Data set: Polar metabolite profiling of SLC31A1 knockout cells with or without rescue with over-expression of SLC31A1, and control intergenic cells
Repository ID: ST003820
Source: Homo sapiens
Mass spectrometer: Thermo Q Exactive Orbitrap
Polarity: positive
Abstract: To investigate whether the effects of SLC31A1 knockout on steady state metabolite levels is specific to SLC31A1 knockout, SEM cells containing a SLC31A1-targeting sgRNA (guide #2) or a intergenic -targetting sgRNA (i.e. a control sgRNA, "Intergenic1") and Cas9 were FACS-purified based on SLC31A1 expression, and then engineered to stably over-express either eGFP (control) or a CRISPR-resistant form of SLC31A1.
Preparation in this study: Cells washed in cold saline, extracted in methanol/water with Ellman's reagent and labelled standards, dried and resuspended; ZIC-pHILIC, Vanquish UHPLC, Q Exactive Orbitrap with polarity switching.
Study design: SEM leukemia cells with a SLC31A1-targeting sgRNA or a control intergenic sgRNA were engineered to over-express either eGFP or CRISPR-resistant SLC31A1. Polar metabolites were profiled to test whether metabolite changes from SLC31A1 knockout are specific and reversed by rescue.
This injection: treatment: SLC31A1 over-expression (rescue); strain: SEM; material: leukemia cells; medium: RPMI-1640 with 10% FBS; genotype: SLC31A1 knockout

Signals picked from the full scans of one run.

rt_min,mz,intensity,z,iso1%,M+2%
0.56,89.071,2.2e6,-,-,-
0.56,114.066,2.2e6,-,-,-
0.56,99.092,2.1e6,-,-,-
0.56,204.124,2.1e6,-,-,-
0.56,197.103,2.0e6,-,-,-
0.56,87.055,2.0e6,-,-,-
0.56,189.113,2.0e6,-,-,-
0.56,234.135,2.0e6,-,-,-
0.56,192.124,2.0e6,-,-,-
0.56,183.124,1.9e6,-,-,-
0.56,184.108,1.9e6,-,-,-
0.56,195.124,1.9e6,-,-,-
0.56,178.097,1.8e6,-,-,-
0.56,158.092,1.8e6,-,-,-
0.56,209.103,1.8e6,-,-,-
0.56,211.119,1.8e6,-,-,-
0.56,182.092,1.8e6,-,-,-
0.56,101.107,1.8e6,-,-,-
0.56,153.077,1.8e6,-,-,-
0.56,161.082,1.7e6,-,-,-
0.56,74.079,1.7e6,-,-,-
0.56,129.102,1.7e6,-,-,-
0.56,180.113,1.7e6,-,-,-
0.56,218.104,1.7e6,-,-,-
0.56,95.060,1.7e6,-,-,-
0.56,195.088,1.6e6,-,-,-
0.56,246.135,1.6e6,-,-,-
0.56,222.135,1.6e6,-,-,-
0.56,259.130,1.6e6,-,-,-
0.56,187.098,1.5e6,-,-,-
0.56,247.130,1.5e6,-,-,-
0.56,134.071,1.5e6,-,-,-
0.56,113.082,1.5e6,-,-,-
0.56,109.076,1.4e6,-,-,-
0.56,214.109,1.4e6,-,-,-
0.56,172.108,1.3e6,-,-,-
0.56,236.114,1.3e6,-,-,-
0.56,168.077,1.3e6,-,-,-
0.56,229.120,1.3e6,-,-,-
0.56,183.088,1.3e6,-,-,-
0.56,223.119,1.3e6,-,-,-
0.56,231.135,1.3e6,-,-,-
0.56,219.124,1.2e6,-,-,-
0.56,142.061,1.2e6,-,-,-
0.56,156.113,1.2e6,-,-,-
0.56,250.130,1.2e6,-,-,-
0.56,233.114,1.2e6,-,-,-
0.56,244.119,1.2e6,-,-,-
0.56,141.066,1.2e6,-,-,-
0.56,196.119,1.1e6,-,-,-
0.56,182.104,1.1e6,-,-,-
0.56,150.066,1.1e6,-,-,-
0.56,180.088,1.1e6,-,-,-
0.56,196.108,1.1e6,-,-,-
0.56,162.103,1.1e6,-,-,-
0.56,108.056,1.1e6,-,-,-
0.56,245.114,1.1e6,-,-,-
0.56,261.146,1.1e6,-,-,-
0.56,238.130,1.1e6,-,-,-
0.56,217.108,1.1e6,-,-,-
0.56,177.077,1.0e6,-,-,-
0.56,173.082,1.0e6,-,-,-
0.56,99.066,1.0e6,-,-,-
0.56,199.119,1.0e6,-,-,-
0.56,84.056,1.0e6,-,-,-
0.56,235.130,9.9e5,-,-,-
0.56,203.104,9.9e5,-,-,-
0.56,241.119,9.8e5,-,-,-
0.56,124.050,9.8e5,-,-,-
0.56,228.124,9.7e5,-,-,-
0.56,221.103,9.5e5,-,-,-
0.56,271.130,9.3e5,-,-,-
0.56,205.120,9.2e5,-,-,-
0.56,192.088,9.2e5,-,-,-
0.56,227.104,9.2e5,-,-,-
0.56,152.093,9.0e5,-,-,-
0.56,191.129,9.0e5,-,-,-
0.56,224.114,8.9e5,-,-,-
0.56,100.050,8.8e5,-,-,-
0.56,185.103,8.7e5,-,-,-
0.56,146.092,8.7e5,-,-,-
0.56,100.087,8.7e5,-,-,-
0.56,141.102,8.7e5,-,-,-
0.56,221.115,8.5e5,-,-,-
0.56,255.135,8.4e5,-,-,-
0.56,166.109,8.4e5,-,-,-
0.56,225.135,8.3e5,-,-,-
0.56,179.129,8.3e5,-,-,-
0.56,155.081,8.2e5,-,-,-
0.56,203.093,8.2e5,-,-,-
0.56,204.088,8.1e5,-,-,-
0.56,235.119,8.1e5,-,-,-
0.56,262.130,7.9e5,-,-,-
0.56,113.107,7.9e5,-,-,-
0.56,248.114,7.9e5,-,-,-
0.56,249.146,7.9e5,-,-,-
0.56,192.113,7.8e5,-,-,-
0.56,75.055,7.6e5,-,-,-
0.56,231.124,7.6e5,-,-,-
0.56,194.092,7.6e5,-,-,-
0.56,248.151,7.6e5,-,-,-
0.56,206.140,7.5e5,-,-,-
0.56,200.093,7.4e5,-,-,-
0.56,180.124,7.4e5,-,-,-
0.56,215.104,7.2e5,-,-,-
0.56,256.130,7.1e5,-,-,-
0.56,176.082,7.1e5,-,-,-
0.56,219.135,7.1e5,-,-,-
0.56,286.141,7.0e5,-,-,-
0.56,221.140,6.9e5,-,-,-
0.56,218.140,6.9e5,-,-,-
0.56,198.124,6.8e5,-,-,-
0.56,209.140,6.7e5,-,-,-
0.56,180.077,6.6e5,-,-,-
0.56,186.124,6.6e5,-,-,-
0.56,164.118,6.6e5,-,-,-
0.56,270.146,6.6e5,-,-,-
0.56,258.135,6.6e5,-,-,-
0.56,268.130,6.6e5,-,-,-
0.56,210.135,6.5e5,-,-,-
0.56,171.088,6.5e5,-,-,-
0.56,257.114,6.5e5,-,-,-
0.56,237.135,6.5e5,-,-,-
0.56,210.099,6.4e5,-,-,-
0.56,212.114,6.4e5,-,-,-
0.56,121.076,6.4e5,-,-,-
0.56,115.123,6.4e5,-,-,-
0.56,285.146,6.3e5,-,-,-
0.56,222.098,6.3e5,-,-,-
0.56,207.088,6.2e5,-,-,-
0.56,236.151,6.2e5,-,-,-
0.56,170.129,6.2e5,-,-,-
0.56,227.113,6.0e5,-,-,-
0.56,182.129,6.0e5,-,-,-
0.56,257.151,6.0e5,-,-,-
0.56,234.098,6.0e5,-,-,-
0.56,203.129,5.9e5,-,-,-
0.56,198.098,5.9e5,-,-,-
0.56,264.146,5.9e5,-,-,-
0.56,277.141,5.9e5,-,-,-
0.56,173.103,5.8e5,-,-,-
0.56,114.055,5.7e5,-,-,-
0.56,282.146,5.6e5,-,-,-
0.56,263.125,5.6e5,-,-,-
0.56,157.108,5.6e5,-,-,-
0.56,127.050,5.6e5,-,-,-
0.56,288.157,5.6e5,-,-,-
0.56,275.125,5.5e5,-,-,-
0.56,245.151,5.4e5,-,-,-
0.56,312.157,5.4e5,-,-,-
0.56,226.109,5.3e5,-,-,-
0.56,169.097,5.3e5,-,-,-
0.56,298.141,5.2e5,-,-,-
0.56,252.145,5.1e5,-,-,-
0.56,287.162,5.0e5,-,-,-
0.56,107.060,4.9e5,-,-,-
0.56,276.146,4.9e5,-,-,-
0.56,265.141,4.8e5,-,-,-
0.56,226.130,4.8e5,-,-,-
0.56,260.125,4.8e5,-,-,-
0.56,160.087,4.8e5,-,-,-
0.56,174.077,4.7e5,-,-,-
0.56,251.125,4.7e5,-,-,-
0.56,272.125,4.7e5,-,-,-
0.56,189.077,4.6e5,-,-,-
0.56,249.135,4.6e5,-,-,-
0.56,197.140,4.5e5,-,-,-
0.56,253.120,4.5e5,-,-,-
0.56,191.104,4.5e5,-,-,-
0.56,200.103,4.5e5,-,-,-
0.56,244.130,4.5e5,-,-,-
0.56,256.119,4.5e5,-,-,-
0.56,186.087,4.4e5,-,-,-
0.56,275.161,4.4e5,-,-,-
0.56,269.151,4.4e5,-,-,-
0.56,267.135,4.4e5,-,-,-
0.56,129.077,4.2e5,-,-,-
0.56,141.113,4.1e5,-,-,-
0.56,231.099,4.1e5,-,-,-
0.56,174.087,4.0e5,-,-,-
0.56,171.124,4.0e5,-,-,-
0.56,210.124,3.9e5,-,-,-
0.56,240.124,3.9e5,-,-,-
0.56,249.109,3.8e5,-,-,-
0.56,162.066,3.8e5,-,-,-
0.56,216.088,3.7e5,-,-,-
0.56,233.151,3.7e5,-,-,-
0.56,299.161,3.7e5,-,-,-
0.56,314.172,3.7e5,-,-,-
0.56,261.110,3.7e5,-,-,-
0.56,153.066,3.7e5,-,-,-
0.56,194.129,3.7e5,-,-,-
0.56,158.129,3.6e5,-,-,-
0.56,199.098,3.6e5,-,-,-
0.56,96.056,3.6e5,-,-,-
0.56,263.161,3.5e5,-,-,-
0.56,272.151,3.5e5,-,-,-
0.56,242.115,3.4e5,-,-,-
0.56,239.114,3.4e5,-,-,-
0.56,310.141,3.3e5,-,-,-
0.56,198.087,3.3e5,-,-,-
0.56,254.115,3.3e5,-,-,-
0.56,229.108,3.2e5,-,-,-
0.56,212.103,3.2e5,-,-,-
0.56,241.129,3.2e5,-,-,-
0.56,138.077,3.2e5,-,-,-
0.56,159.113,3.1e5,-,-,-
0.56,224.150,3.1e5,-,-,-
0.56,252.109,3.0e5,-,-,-
0.56,247.119,3.0e5,-,-,-
0.56,266.125,2.9e5,-,-,-
0.56,280.131,2.9e5,-,-,-
0.56,143.118,2.8e5,-,-,-
0.56,243.099,2.8e5,-,-,-
0.56,119.060,2.7e5,-,-,-
0.56,219.088,2.6e5,-,-,-
0.56,225.098,2.5e5,-,-,-
0.56,187.004,2.4e5,-,-,-
0.58,243.135,1.2e6,-,-,-
0.58,273.146,9.7e5,-,-,-
0.58,230.104,9.1e5,-,-,-
0.58,201.113,8.6e5,-,-,-
0.58,219.099,7.1e5,-,-,-
0.58,274.141,6.9e5,-,-,-
0.58,300.157,6.3e5,-,-,-
0.58,258.146,5.8e5,-,-,-
0.58,289.141,5.7e5,-,-,-
0.58,260.151,4.9e5,-,-,-
0.58,242.140,4.1e5,-,-,-
0.58,260.114,4.1e5,-,-,-
0.58,291.157,4.1e5,-,-,-
0.58,233.140,3.9e5,-,-,-
0.58,274.130,3.5e5,-,-,-
0.58,301.141,3.4e5,-,-,-
0.58,283.130,3.4e5,-,-,-
0.58,262.141,3.4e5,-,-,-
0.58,294.146,3.3e5,-,-,-
0.58,270.135,3.2e5,-,-,-
0.58,135.055,3.0e5,-,-,-
0.66,132.065,1.9e5,-,-,-
0.71,98.079,1.9e5,-,-,-
0.76,277.141,6.5e5,-,-,-
0.76,291.156,4.2e5,-,-,-
0.76,316.152,3.8e5,-,-,-
0.76,284.126,3.7e5,-,-,-
0.76,303.156,3.2e5,-,-,-
0.76,194.111,3.1e5,-,-,-
0.76,287.125,3.0e5,-,-,-
0.76,242.104,3.0e5,-,-,-
0.76,239.104,2.8e5,-,-,-
0.76,246.098,2.4e5,-,-,-
0.76,139.070,2.1e5,-,-,-
0.76,237.109,2.1e5,-,-,-
0.76,140.101,2.0e5,-,-,-
0.76,112.076,2.0e5,-,-,-
0.76,332.184,1.9e5,-,-,-
0.83,119.081,3.0e6,-,-,-
0.88,154.117,2.0e5,-,-,-
0.98,199.217,2.8e5,-,-,-
1.20,87.092,2.5e6,-,-,-
1.20,128.118,2.5e6,-,-,-
1.20,119.081,2.0e6,-,-,-
1.20,86.079,9.4e5,-,-,-
1.20,167.129,8.0e5,-,-,-
1.20,151.106,2.4e5,-,-,-
1.20,171.124,2.2e5,-,-,-
1.20,98.079,2.0e5,-,-,-
1.22,211.180,6.4e5,-,-,-
1.22,155.129,4.1e5,-,-,-
1.22,76.039,2.6e5,-,-,-
1.41,129.139,1.9e5,-,-,-
1.47,179.126,2.5e5,-,-,-
1.49,119.081,1.5e6,-,-,-
1.57,887.565,2.1e6,1,56,-
1.57,385.274,2.0e6,-,-,-
1.57,577.519,1.9e6,1,29,-
1.57,902.576,1.4e6,1,73,-
1.57,884.543,1.3e6,-,-,-
1.57,885.547,1.2e6,-,-,-
1.57,918.372,8.8e5,-,-,-
1.57,339.289,7.4e5,-,-,-
1.57,113.107,5.4e5,-,-,-
1.57,336.326,5.0e5,-,-,-
1.60,885.367,2.9e6,1,46,-
1.60,767.578,2.4e6,-,-,-
1.60,748.525,2.3e6,1,68,-
1.60,605.550,1.9e6,-,-,-
1.60,625.519,1.8e6,1,52,-
1.60,538.519,1.7e6,1,48,-
1.60,629.550,1.5e6,-,-,-
1.60,762.529,1.5e6,1,60,-
1.60,777.558,1.3e6,-,-,-
1.60,812.543,1.3e6,-,-,-
1.60,357.214,1.2e6,-,-,-
1.60,654.332,1.1e6,-,-,-
1.60,823.602,9.1e5,-,-,-
1.60,89.617,8.5e5,-,-,-
1.60,81.617,7.6e5,-,-,-
1.60,92.507,7.5e5,-,-,-
1.60,86.950,7.0e5,-,-,-
1.60,909.546,6.6e5,-,-,-
1.63,87.511,3.0e6,-,-,-
1.63,860.616,3.0e6,1,59,-
1.63,793.592,2.7e6,-,-,-
1.63,880.586,2.5e6,1,44,-
1.63,684.203,2.3e6,1,55,40
1.63,754.537,2.2e6,1,59,-
1.63,725.531,2.2e6,-,-,-
1.63,89.842,2.2e6,-,-,-
1.63,663.454,2.2e6,-,-,-
1.63,818.606,2.1e6,1,63,-
1.63,740.523,2.0e6,-,-,-
1.63,90.066,1.9e6,-,-,-
1.63,764.523,1.9e6,-,-,-
1.63,788.542,1.7e6,1,57,-
1.63,680.480,1.7e6,-,-,-
1.63,814.560,1.6e6,1,43,-
1.63,603.534,1.6e6,1,46,-
1.63,820.583,1.6e6,1,56,-
1.63,824.615,1.5e6,-,-,-
1.63,778.537,1.5e6,-,-,-
1.63,742.574,1.2e6,1,62,-
1.63,87.176,1.2e6,-,-,-
1.63,92.509,1.2e6,-,-,-
1.63,628.194,1.2e6,1,51,-
1.63,878.569,1.2e6,-,-,-
1.63,89.618,1.1e6,-,-,-
1.63,776.231,1.1e6,-,-,-
1.63,728.522,1.1e6,-,-,-
1.63,86.952,1.1e6,-,-,-
1.63,92.733,1.1e6,-,-,-
1.63,89.954,1.1e6,-,-,-
1.63,702.213,9.9e5,-,-,-
1.63,554.176,9.1e5,-,-,-
1.63,371.101,8.9e5,-,-,-
1.63,712.527,8.8e5,-,-,-
1.63,90.178,8.8e5,-,-,-
1.63,818.569,8.2e5,-,-,-
1.63,89.952,7.9e5,-,-,-
1.63,84.732,7.5e5,-,-,-
1.63,682.561,7.2e5,-,-,-
1.63,869.373,7.0e5,-,-,-
1.63,842.590,6.4e5,-,-,-
1.63,92.844,6.3e5,-,-,-
1.65,796.584,3.0e6,1,55,-
1.65,84.285,2.7e6,-,-,-
1.65,610.184,1.7e6,-,-,-
1.65,776.582,1.4e6,-,-,-
1.65,882.604,1.3e6,1,63,-
1.65,84.396,1.1e6,-,-,-
1.65,78.504,9.6e5,-,-,-
1.65,758.223,8.9e5,-,-,-
1.65,436.342,8.3e5,-,-,-
1.65,852.554,8.1e5,-,-,-
1.65,90.290,7.7e5,-,-,-
1.65,89.730,6.0e5,-,-,-
1.68,546.400,2.6e6,1,40,-
1.68,717.590,1.7e6,-,-,-
1.68,822.597,1.4e6,-,-,-
1.68,300.199,1.2e6,-,-,-
1.68,279.159,1.0e6,-,-,-
1.68,606.553,9.1e5,-,-,-
1.68,92.731,6.9e5,-,-,-
1.68,740.556,6.7e5,-,-,-
1.68,865.578,6.2e5,-,-,-
1.68,92.843,5.5e5,-,-,-
1.68,166.026,5.4e5,-,-,-
1.71,125.000,2.9e6,-,-,-
1.71,81.393,2.8e6,-,-,-
1.71,798.635,2.8e6,-,-,-
1.71,700.572,2.5e6,-,-,-
1.71,702.566,2.2e6,-,-,-
1.71,742.538,1.9e6,1,57,-
1.71,81.506,1.8e6,-,-,-
1.71,730.574,1.7e6,1,36,-
1.71,84.283,1.6e6,-,-,-
1.71,89.841,1.5e6,-,-,-
1.71,458.348,1.4e6,-,-,-
1.71,81.504,1.2e6,-,-,-
1.71,761.660,1.0e6,-,-,-
1.71,378.248,9.3e5,-,-,-
1.71,185.077,8.6e5,-,-,-
1.71,681.484,8.2e5,-,-,-
1.71,665.459,7.3e5,-,-,-
1.71,741.526,7.1e5,-,-,-
1.71,738.542,7.1e5,-,-,-
1.71,824.578,6.6e5,-,-,-
1.71,714.543,5.2e5,-,-,-
1.71,79.841,5.0e5,-,-,-
1.73,692.558,3.1e6,1,51,-
1.73,793.557,2.9e6,-,-,-
1.73,361.222,2.7e6,-,-,-
1.73,690.541,2.5e6,-,-,-
1.73,664.527,2.5e6,1,46,-
1.73,448.328,2.5e6,-,-,-
1.73,502.374,2.3e6,1,27,-
1.73,776.554,2.2e6,-,-,-
1.73,648.423,1.8e6,1,54,-
1.73,692.522,1.4e6,-,-,-
1.73,392.254,1.3e6,-,-,-
